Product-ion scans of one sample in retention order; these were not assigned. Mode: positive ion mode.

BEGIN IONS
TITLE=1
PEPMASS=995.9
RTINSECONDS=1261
928.7 100
640.6 68
910.8 64
714.4 46
658.5 43
657.6 38
639.6 31
449.3 29
450.3 21
622.6 16
946.7 10
621.6 10
604.6 7
431.3 7
END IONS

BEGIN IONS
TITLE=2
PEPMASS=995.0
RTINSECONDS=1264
639.6 100
657.5 97
909.8 89
927.7 83
713.7 51
621.6 43
449.4 42
515.5 10
945.7 10
443.3 9
531.4 7
469.5 7
431.4 7
595.6 7
END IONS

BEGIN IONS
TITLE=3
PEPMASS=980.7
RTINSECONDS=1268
657.5 100
639.6 87
913.7 82
895.6 65
449.4 52
699.6 46
621.5 42
931.8 9
443.4 9
331.4 8
603.4 7
587.5 7
531.6 6
451.3 6
END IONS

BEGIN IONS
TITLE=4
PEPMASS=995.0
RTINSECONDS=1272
657.6 100
927.6 86
639.5 60
909.8 54
449.4 50
713.7 43
621.6 28
945.9 8
909.2 8
671.8 7
515.5 6
547.6 5
425.4 4
331.2 4
END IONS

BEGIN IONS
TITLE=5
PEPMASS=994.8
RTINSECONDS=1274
927.8 100
657.6 89
639.5 81
909.6 64
621.5 49
713.6 44
449.4 39
531.4 10
945.9 9
431.4 9
451.4 8
443.4 7
595.6 6
603.6 6
END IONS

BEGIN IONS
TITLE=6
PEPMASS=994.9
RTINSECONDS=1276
657.6 100
639.6 94
909.7 87
927.7 79
713.6 69
621.6 41
449.4 39
515.4 10
603.6 8
497.4 8
595.6 6
945.8 6
513.5 5
431.5 5
END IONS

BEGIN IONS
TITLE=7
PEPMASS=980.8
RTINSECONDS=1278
657.5 100
639.6 78
449.3 69
895.6 67
913.6 58
699.7 44
621.6 43
931.7 15
513.5 13
878.0 12
515.6 10
451.6 9
479.6 9
443.2 8
END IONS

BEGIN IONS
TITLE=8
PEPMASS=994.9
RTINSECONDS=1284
657.6 100
639.6 97
909.7 86
927.7 86
621.6 54
713.6 37
449.4 32
431.6 13
331.3 9
481.6 9
595.3 9
577.6 8
945.8 8
515.5 7
END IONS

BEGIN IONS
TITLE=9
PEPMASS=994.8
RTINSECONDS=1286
657.6 100
639.5 67
927.8 61
909.7 53
449.3 37
713.7 36
621.6 22
515.4 7
595.5 6
671.7 6
405.4 6
945.7 5
513.4 5
532.8 4
END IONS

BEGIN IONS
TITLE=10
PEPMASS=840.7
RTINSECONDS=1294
551.6 100
537.7 51
549.8 24
563.6 9
565.7 8
579.8 8
567.7 5
523.6 5
689.0 5
577.7 4
355.4 3
553.7 3
299.3 3
689.7 2
END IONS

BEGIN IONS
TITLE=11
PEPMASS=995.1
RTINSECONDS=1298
657.6 100
639.5 83
927.8 80
909.7 49
713.7 45
621.4 30
449.3 28
531.5 9
413.5 8
515.7 6
595.7 6
331.2 6
371.5 6
603.7 5
END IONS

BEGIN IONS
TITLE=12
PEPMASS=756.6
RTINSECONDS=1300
671.6 100
689.6 71
447.4 11
463.5 11
653.7 10
707.6 10
429.4 9
461.5 8
407.2 6
635.8 3
443.4 2
389.5 1
547.4 1
703.4 1
END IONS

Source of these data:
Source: Celastrus orbiculatus
Instrument: Thermo LTQ
Study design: Fractions and isolated compounds from Celastrus orbiculatus were analysed by mass spectrometry, focusing on dihydroagarofuran sesquiterpenoids. No comparison between experimental groups is defined.
Project: 20200424 Celastrace orbiculatus CBNU
Tags: Dihydroagarofuran
